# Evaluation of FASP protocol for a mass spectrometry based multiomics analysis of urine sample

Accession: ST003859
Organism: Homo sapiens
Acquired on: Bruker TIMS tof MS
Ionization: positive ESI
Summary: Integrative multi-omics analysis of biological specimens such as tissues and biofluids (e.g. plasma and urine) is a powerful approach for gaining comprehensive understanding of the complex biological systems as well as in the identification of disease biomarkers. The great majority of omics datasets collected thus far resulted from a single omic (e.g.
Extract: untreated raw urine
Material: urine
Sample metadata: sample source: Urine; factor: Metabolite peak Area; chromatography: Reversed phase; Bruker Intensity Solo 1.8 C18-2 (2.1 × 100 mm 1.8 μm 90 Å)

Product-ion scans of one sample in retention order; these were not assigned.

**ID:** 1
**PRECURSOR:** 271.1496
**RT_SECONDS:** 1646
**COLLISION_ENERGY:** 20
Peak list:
55.9322,100 | 149.9040,88 | 176.9268,88 | 212.8908,88 | 143.9261,50
94.9705,21 | 115.1154,21 | 158.1154,21 | 159.0020,21 | 192.0317,21
243.8445,21 | 268.1399,21
//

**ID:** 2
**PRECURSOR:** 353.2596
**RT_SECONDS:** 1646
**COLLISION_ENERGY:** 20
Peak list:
71.0841,100 | 57.0674,67 | 46.0738,66 | 267.9475,34 | 55.9358,33
55.9794,27 | 234.8287,25 | 209.9501,16 | 41.9480,8 | 62.0840,8
68.8888,8 | 72.0873,8 | 80.8921,8 | 100.8928,8 | 141.8787,8
157.9613,8 | 171.0540,8 | 247.8417,8 | 281.0785,8 | 293.8205,8
307.1645,8
//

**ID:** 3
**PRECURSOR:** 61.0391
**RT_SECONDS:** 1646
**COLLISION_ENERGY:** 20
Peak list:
45.9396,100
//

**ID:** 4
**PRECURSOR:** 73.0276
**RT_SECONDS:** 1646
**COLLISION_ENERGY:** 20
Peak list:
55.9345,100 | 47.4842,22 | 52.4352,22 | 58.6937,22 | 59.0144,22
64.8890,22 | 65.9569,22 | 71.3313,22
//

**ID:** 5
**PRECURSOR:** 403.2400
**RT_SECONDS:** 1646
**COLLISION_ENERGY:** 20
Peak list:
403.2382,100 | 293.9289,57 | 300.0475,52 | 325.9118,42 | 353.6997,15
89.9981,13 | 103.0896,13 | 105.1294,13 | 125.9510,13 | 145.8412,13
171.9020,13 | 185.9474,13 | 203.0583,13 | 265.2600,13 | 274.0973,13
306.7184,13 | 315.2522,13 | 321.8077,13 | 363.4466,13 | 382.0526,13
//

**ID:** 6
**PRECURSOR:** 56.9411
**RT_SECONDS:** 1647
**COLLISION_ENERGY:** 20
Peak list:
42.3399,100 | 43.8274,100 | 49.9990,100 | 54.0777,100
//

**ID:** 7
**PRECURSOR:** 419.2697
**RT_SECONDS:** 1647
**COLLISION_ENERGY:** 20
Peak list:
419.2674,100 | 119.0816,85 | 190.9048,67 | 359.8621,63 | 333.8969,38
45.9822,15 | 132.9731,15 | 166.0993,15 | 184.1962,15 | 211.1098,15
211.8961,15 | 275.7834,15 | 326.8801,15 | 367.4396,15 | 387.7602,15
392.1084,15 | 394.9051,15 | 403.8505,15 | 407.9480,15
//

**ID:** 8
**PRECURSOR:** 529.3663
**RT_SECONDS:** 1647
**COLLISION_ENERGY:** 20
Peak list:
41.0400,100 | 315.1744,80 | 65.9058,17 | 77.0528,17 | 100.8928,17
133.0057,17 | 146.0386,17 | 235.1107,17 | 246.2607,17 | 299.1899,17
321.9713,17 | 323.1229,17 | 324.2993,17 | 387.2466,17 | 399.4406,17
445.7163,17 | 447.4434,17 | 495.1639,17 | 502.1060,17
//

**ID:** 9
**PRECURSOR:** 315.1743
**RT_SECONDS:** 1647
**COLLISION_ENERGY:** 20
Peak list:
57.0685,100 | 154.9100,70 | 227.9431,48 | 71.0197,15 | 87.0012,15
105.9853,15 | 134.0373,15 | 182.0205,15 | 182.1095,15 | 203.9013,15
234.7614,15 | 258.7473,15
//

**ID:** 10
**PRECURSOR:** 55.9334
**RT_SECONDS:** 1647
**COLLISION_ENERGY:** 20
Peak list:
55.9345,100 | 48.0284,16 | 48.9906,16
//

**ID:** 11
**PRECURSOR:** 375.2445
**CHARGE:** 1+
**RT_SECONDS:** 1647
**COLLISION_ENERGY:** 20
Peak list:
375.2455,100 | 61.0408,9 | 50.9145,3 | 107.0592,3 | 110.8918,3
223.1706,3 | 242.9520,3 | 249.9593,3 | 270.9604,3 | 346.0735,3
351.1180,3 | 351.2093,3
//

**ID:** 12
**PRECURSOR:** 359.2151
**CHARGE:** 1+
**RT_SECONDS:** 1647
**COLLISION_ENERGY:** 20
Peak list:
63.8838,100 | 82.9405,100 | 142.8388,100 | 148.1086,100 | 170.9019,100
189.1156,100 | 191.1376,100 | 222.9218,100 | 225.8081,100 | 229.7433,100
245.0782,100 | 248.1338,100 | 254.8936,100 | 263.9306,100 | 297.0732,100
326.8574,100 | 330.1105,100 | 333.2764,100
//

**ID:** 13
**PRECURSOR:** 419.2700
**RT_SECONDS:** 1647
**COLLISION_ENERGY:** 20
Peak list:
419.2693,100 | 295.1907,19 | 379.3692,5 | 100.9844,4 | 131.9312,4
151.8078,4 | 164.1806,4 | 213.9327,4 | 243.9648,4 | 246.1028,4
257.0511,4 | 303.3146,4 | 306.3634,4 | 372.7613,4 | 381.8467,4
388.1162,4
//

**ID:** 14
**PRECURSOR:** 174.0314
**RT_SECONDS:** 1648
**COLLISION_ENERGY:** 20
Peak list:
45.9587,100 | 69.0220,100 | 70.9919,100 | 127.8472,100 | 167.1096,100
//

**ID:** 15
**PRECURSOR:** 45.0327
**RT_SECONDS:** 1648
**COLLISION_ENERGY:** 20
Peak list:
45.4636,100
//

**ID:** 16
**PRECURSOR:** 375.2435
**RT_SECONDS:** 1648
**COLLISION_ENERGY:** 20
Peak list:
375.2457,100 | 316.9370,13 | 229.0625,12 | 43.0527,11 | 57.0675,10
54.9888,2 | 87.9612,2 | 160.8386,2 | 174.8489,2 | 175.8229,2
180.2310,2 | 182.8059,2 | 201.9668,2 | 221.1512,2 | 261.8104,2
280.1043,2 | 339.7289,2 | 345.1969,2 | 372.7704,2
//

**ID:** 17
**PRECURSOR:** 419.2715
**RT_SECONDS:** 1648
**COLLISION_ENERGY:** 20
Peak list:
419.2714,100 | 235.9290,18 | 390.2542,14 | 324.3220,7 | 81.0661,6
81.9842,6 | 171.9391,6 | 209.0255,6 | 262.7879,6 | 294.1008,6
296.1582,6 | 296.3260,6 | 308.7283,6 | 327.6762,6 | 328.2284,6
401.9828,6
//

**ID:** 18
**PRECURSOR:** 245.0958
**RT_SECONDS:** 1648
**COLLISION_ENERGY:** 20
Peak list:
149.9240,100 | 98.9230,38 | 77.8786,19 | 92.9715,19 | 128.1459,19
143.1113,19 | 152.9253,19 | 172.0153,19
//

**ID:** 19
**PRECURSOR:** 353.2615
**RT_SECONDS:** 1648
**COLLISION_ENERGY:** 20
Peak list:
61.0371,100 | 194.9747,88 | 250.8769,81 | 353.2594,54 | 133.0835,46
47.0024,11 | 58.0716,11 | 110.0543,11 | 145.1284,11 | 159.9548,11
164.0940,11 | 207.0849,11 | 272.1647,11 | 295.8283,11 | 305.9481,11
316.3275,11 | 336.9361,11 | 338.2299,11
//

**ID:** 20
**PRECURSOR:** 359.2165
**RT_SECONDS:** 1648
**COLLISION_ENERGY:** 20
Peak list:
301.0740,100 | 134.9763,80 | 55.0528,56 | 359.2166,29 | 69.8825,15
73.0862,15 | 77.9230,15 | 87.0951,15 | 193.2315,15 | 198.9382,15
211.8001,15 | 265.8081,15 | 269.9755,15 | 326.9710,15 | 346.8869,15
//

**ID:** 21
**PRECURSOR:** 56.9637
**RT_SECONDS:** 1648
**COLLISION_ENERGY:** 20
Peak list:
56.9621,100 | 41.5682,31 | 43.5926,31 | 47.3219,31 | 47.6338,31
55.0413,31
//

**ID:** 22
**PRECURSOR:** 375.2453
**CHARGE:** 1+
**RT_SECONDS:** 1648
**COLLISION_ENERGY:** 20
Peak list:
375.2438,100 | 236.0061,12 | 173.9939,11 | 279.9181,11 | 261.2228,9
341.2594,7 | 284.8942,6 | 53.9021,2 | 71.9699,2 | 90.9938,2
123.9534,2 | 128.0890,2 | 255.0392,2 | 298.9861,2 | 309.1482,2
316.9988,2 | 328.1316,2 | 330.7790,2 | 345.6702,2 | 347.9181,2
351.1386,2 | 355.0844,2
//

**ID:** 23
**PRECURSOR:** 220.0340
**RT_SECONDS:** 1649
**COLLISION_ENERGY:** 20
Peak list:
55.9327,100 | 71.9509,81 | 104.0588,48 | 43.0534,47 | 56.9418,42
73.9366,38 | 42.9969,10 | 50.9796,10 | 181.9187,10 | 189.0291,10
189.1675,10 | 193.0611,10
//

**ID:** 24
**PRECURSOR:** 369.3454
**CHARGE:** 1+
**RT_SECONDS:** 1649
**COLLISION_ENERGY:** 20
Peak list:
127.8831,100 | 89.0566,94 | 230.1936,94 | 55.0520,89 | 135.1132,72
161.1315,57 | 249.8477,54 | 227.0217,48 | 330.9507,41 | 334.8277,37
248.7964,30 | 51.0357,17 | 72.0112,17 | 110.1021,17 | 116.0465,17
133.0782,17 | 199.1578,17 | 218.9643,17 | 232.7381,17 | 245.1618,17
282.0912,17 | 297.7834,17
//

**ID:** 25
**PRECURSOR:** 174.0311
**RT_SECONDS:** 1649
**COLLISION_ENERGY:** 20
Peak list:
49.4228,100 | 55.1019,100 | 56.1781,100 | 65.2008,100 | 70.9813,100
76.2972,100 | 85.7494,100 | 89.0019,100 | 93.8465,100 | 128.5127,100
157.4008,100 | 168.2005,100
//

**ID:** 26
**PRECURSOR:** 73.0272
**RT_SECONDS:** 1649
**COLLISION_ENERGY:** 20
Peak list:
55.9333,100 | 40.6371,19 | 60.6361,19 | 68.3057,19
//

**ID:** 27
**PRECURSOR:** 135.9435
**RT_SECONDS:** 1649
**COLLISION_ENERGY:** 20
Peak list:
44.9911,100 | 57.0390,10 | 81.0250,10 | 85.8994,10 | 111.0690,10
//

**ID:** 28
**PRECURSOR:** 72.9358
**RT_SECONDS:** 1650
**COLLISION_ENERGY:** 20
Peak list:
55.9335,100 | 43.8441,19 | 44.6953,19 | 48.8213,19 | 50.0035,19
56.0557,19 | 59.2852,19 | 66.1612,19
//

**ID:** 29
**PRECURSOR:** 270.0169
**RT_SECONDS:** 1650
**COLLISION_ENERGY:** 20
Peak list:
44.9625,100 | 41.0370,77 | 130.9990,59 | 168.9210,51 | 60.0233,13
76.0366,13 | 124.9212,13 | 174.2053,13 | 242.9765,13 | 252.2607,13
256.0316,13 | 265.0885,13
//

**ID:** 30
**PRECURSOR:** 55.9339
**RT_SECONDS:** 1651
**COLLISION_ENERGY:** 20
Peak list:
55.9333,100 | 53.3772,11
//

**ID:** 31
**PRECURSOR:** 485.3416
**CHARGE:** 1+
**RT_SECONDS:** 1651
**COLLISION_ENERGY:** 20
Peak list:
291.2253,100 | 407.8777,65 | 57.0697,61 | 271.1513,52 | 368.1959,48
133.0931,41 | 210.1179,40 | 423.8155,40 | 248.2035,27 | 315.9251,16
63.0312,11 | 63.0387,11 | 105.1294,11 | 162.1388,11 | 173.9398,11
177.9551,11 | 205.9916,11 | 219.0992,11 | 269.0208,11 | 282.9948,11
320.9737,11 | 378.8795,11
//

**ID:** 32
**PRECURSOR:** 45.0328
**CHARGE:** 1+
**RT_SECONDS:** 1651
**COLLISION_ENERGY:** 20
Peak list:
43.0167,100
//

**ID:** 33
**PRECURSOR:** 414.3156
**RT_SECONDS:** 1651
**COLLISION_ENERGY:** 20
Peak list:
45.0331,100 | 329.8828,70 | 71.0830,43 | 331.2191,43 | 164.9166,41
133.0820,36 | 373.2350,35 | 249.8292,22 | 301.0675,22 | 228.9293,15
69.0037,12 | 102.9747,12 | 105.9902,12 | 191.8053,12 | 193.1616,12
203.0628,12 | 207.1177,12 | 211.1464,12 | 215.8057,12 | 218.9224,12
222.2558,12 | 237.2096,12
//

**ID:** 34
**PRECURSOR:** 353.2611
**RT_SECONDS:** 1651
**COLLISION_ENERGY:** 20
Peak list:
45.0319,100 | 53.0377,95 | 140.0032,62 | 203.0764,53 | 171.9406,38
47.9402,10 | 48.0415,10 | 82.9863,10 | 99.9980,10 | 136.8469,10
148.9208,10 | 151.0497,10 | 152.9214,10 | 169.8351,10 | 195.8270,10
236.8031,10 | 237.1564,10 | 258.3228,10 | 296.9513,10 | 301.1069,10
310.3405,10
//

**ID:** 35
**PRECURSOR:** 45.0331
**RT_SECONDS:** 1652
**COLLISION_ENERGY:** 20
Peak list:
45.0333,100 | 42.3051,17
//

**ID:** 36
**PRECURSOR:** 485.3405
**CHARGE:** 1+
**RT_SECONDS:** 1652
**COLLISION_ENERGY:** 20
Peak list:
398.7907,100 | 407.8971,100 | 122.0656,82 | 485.3443,69 | 271.1520,59
359.2014,59 | 209.1125,57 | 74.9006,18 | 113.9548,18 | 160.8984,18
162.9103,18 | 195.1853,18 | 197.0407,18 | 203.8295,18 | 221.7851,18
227.9103,18 | 286.7937,18 | 293.8421,18 | 358.2307,18 | 360.3400,18
392.9678,18 | 416.1922,18
//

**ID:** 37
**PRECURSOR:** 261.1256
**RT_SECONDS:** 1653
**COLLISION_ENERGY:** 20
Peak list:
182.9679,100 | 172.9769,79 | 56.9417,72 | 131.0479,72 | 243.8198,71
120.9496,64 | 186.9652,52 | 44.9879,16 | 81.9330,16 | 148.9553,16
209.0323,16 | 254.0712,16 | 258.9319,16
//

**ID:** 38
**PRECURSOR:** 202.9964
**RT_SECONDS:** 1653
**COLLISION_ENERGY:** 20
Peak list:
91.0521,100 | 123.1146,65 | 90.0010,19 | 119.9235,19 | 148.0513,19
159.1963,19
//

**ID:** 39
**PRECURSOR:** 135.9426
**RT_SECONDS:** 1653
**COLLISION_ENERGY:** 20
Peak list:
53.0381,100 | 51.0604,19 | 59.8943,19 | 62.0146,19 | 101.1076,19
119.0164,19 | 119.1433,19
//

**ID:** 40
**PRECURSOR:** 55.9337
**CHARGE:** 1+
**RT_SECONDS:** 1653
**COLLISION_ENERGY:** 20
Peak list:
55.9329,100 | 40.8076,14
//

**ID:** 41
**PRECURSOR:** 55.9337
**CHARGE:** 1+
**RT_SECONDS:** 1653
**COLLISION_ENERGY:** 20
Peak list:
42.6010,100 | 46.2212,100 | 49.7748,100 | 52.5605,100
//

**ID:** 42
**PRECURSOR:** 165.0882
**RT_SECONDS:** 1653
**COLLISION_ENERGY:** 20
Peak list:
52.9944,100 | 56.9346,100 | 70.9734,100 | 78.9475,100 | 135.1131,100
142.1090,100 | 161.8048,100
//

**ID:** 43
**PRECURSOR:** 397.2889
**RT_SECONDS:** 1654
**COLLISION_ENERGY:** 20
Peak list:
45.0326,100 | 72.0860,97 | 61.0383,96 | 71.0822,85 | 53.0388,56
57.0816,53 | 337.1731,47 | 43.0054,44 | 272.1541,40 | 73.0251,26
206.9419,26 | 292.2283,22 | 79.9407,10 | 113.0456,10 | 146.8298,10
192.2016,10 | 217.7937,10 | 226.1861,10 | 297.1057,10 | 312.7540,10
369.4429,10 | 388.7574,10
//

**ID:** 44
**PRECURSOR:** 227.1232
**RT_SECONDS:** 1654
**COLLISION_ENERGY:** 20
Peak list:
53.0388,100 | 70.8966,24 | 72.0606,24 | 144.8104,24 | 147.8677,24
171.0293,24 | 196.1482,24
//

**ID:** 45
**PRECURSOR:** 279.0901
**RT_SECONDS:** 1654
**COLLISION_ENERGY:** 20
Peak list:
159.9781,100 | 141.9676,91 | 59.0471,72 | 51.0220,71 | 192.1358,65
113.9767,64 | 115.9665,63 | 136.9522,63 | 71.9525,61 | 176.9857,60
135.9436,56 | 147.9846,51 | 144.9543,49 | 55.9332,47 | 56.9405,45
70.9562,45 | 252.9681,44 | 180.9832,43 | 53.9381,36 | 116.9502,33
196.9828,31 | 117.9310,17
//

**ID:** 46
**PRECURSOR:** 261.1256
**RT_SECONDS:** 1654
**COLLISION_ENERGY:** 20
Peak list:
55.0532,100 | 56.9429,93 | 62.9823,78 | 141.9558,43 | 44.9795,17
55.0156,17 | 67.9735,17 | 69.0141,17 | 165.9252,17 | 196.8863,17
212.0426,17 | 248.9515,17 | 251.8963,17
//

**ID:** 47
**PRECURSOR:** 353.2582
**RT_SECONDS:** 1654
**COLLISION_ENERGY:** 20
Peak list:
61.0369,100 | 71.0846,100 | 133.0834,80 | 353.2592,37 | 96.0642,13
172.8595,13 | 239.0675,13 | 241.2548,13 | 248.0199,13 | 272.2477,13
281.2260,13 | 294.7696,13
//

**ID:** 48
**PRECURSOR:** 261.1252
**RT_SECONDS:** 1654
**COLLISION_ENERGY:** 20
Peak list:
261.1256,100 | 177.0044,68 | 134.9981,61 | 176.9772,61 | 98.9821,57
140.8846,51 | 120.9515,43 | 218.2207,14 | 138.1222,12 | 145.9171,12
153.0070,12 | 172.0875,12 | 203.8990,12 | 232.0480,12
//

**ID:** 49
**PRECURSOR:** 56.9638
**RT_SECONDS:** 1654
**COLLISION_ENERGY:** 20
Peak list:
55.9343,100
//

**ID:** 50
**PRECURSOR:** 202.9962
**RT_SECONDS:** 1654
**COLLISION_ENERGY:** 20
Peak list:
68.0488,100 | 114.9793,82 | 69.0141,18 | 78.9726,18 | 172.8140,18
198.1343,18
//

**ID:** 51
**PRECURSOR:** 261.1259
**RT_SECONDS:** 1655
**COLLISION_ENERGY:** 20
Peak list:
51.9389,100 | 70.9564,58 | 177.1200,56 | 44.0493,44 | 43.9503,14
54.8944,14 | 70.9945,14 | 168.0619,14 | 205.2366,14 | 211.0002,14
//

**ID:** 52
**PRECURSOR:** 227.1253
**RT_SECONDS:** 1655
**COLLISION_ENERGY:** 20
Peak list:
46.0656,100 | 58.0611,76 | 77.0366,69 | 88.0909,21 | 109.0327,21
184.0277,21 | 222.1317,21
//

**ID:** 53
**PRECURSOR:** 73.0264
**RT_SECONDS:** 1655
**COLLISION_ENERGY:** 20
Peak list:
55.9333,100 | 50.6949,15 | 56.0651,15
//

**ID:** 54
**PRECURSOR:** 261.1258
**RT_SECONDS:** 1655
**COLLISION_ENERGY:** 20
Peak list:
61.0405,100 | 60.0138,74 | 161.0803,67 | 55.9343,62 | 72.9368,36
129.9943,34 | 141.9573,29 | 83.9397,12 | 166.1905,12 | 220.2313,12
//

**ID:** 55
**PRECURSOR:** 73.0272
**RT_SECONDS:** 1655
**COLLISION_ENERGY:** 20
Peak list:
50.1904,100 | 45.4572,90 | 56.6220,90 | 58.5301,90 | 58.9927,90
59.4160,90
//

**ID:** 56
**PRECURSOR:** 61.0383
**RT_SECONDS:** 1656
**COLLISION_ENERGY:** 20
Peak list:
53.3703,100 | 53.9391,100 | 59.3796,100
//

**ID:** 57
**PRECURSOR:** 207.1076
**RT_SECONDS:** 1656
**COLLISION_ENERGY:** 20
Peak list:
41.6797,100 | 51.3123,100 | 57.8013,100 | 62.7819,100 | 73.1669,100
76.6518,100 | 77.2253,100 | 82.1637,100 | 98.2330,100 | 127.2401,100
163.4725,100 | 163.9229,100 | 165.1487,100 | 181.6919,100
//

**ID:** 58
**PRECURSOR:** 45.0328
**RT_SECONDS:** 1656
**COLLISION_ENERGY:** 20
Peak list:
43.7505,100
//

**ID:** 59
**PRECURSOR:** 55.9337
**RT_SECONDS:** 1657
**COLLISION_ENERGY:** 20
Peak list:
55.9349,100 | 51.7670,24 | 44.5441,21 | 51.1323,21 | 52.2840,21
//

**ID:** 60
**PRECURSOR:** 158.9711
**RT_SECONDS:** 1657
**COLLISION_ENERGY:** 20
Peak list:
54.9445,100 | 101.6013,50 | 40.8800,45 | 44.0410,45 | 47.7402,45
51.2920,45 | 54.4053,45 | 58.0692,45 | 59.7946,45 | 60.8934,45
69.1317,45 | 74.0325,45 | 90.9863,45 | 95.6487,45 | 95.7687,45
112.6866,45 | 119.6310,45
//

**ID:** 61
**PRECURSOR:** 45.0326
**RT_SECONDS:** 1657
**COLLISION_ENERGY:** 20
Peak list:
43.9482,100 | 44.0984,100
//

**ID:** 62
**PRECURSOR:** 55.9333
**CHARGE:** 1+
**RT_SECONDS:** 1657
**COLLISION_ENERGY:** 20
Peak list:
43.9899,100 | 48.6787,100
//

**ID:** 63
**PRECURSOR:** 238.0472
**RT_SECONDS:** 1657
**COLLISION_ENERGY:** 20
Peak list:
130.9977,100 | 45.0330,96 | 143.0414,35 | 74.9999,28 | 92.9246,13
92.9806,13 | 116.0109,13 | 158.1945,13 | 172.9835,13 | 224.0496,13
//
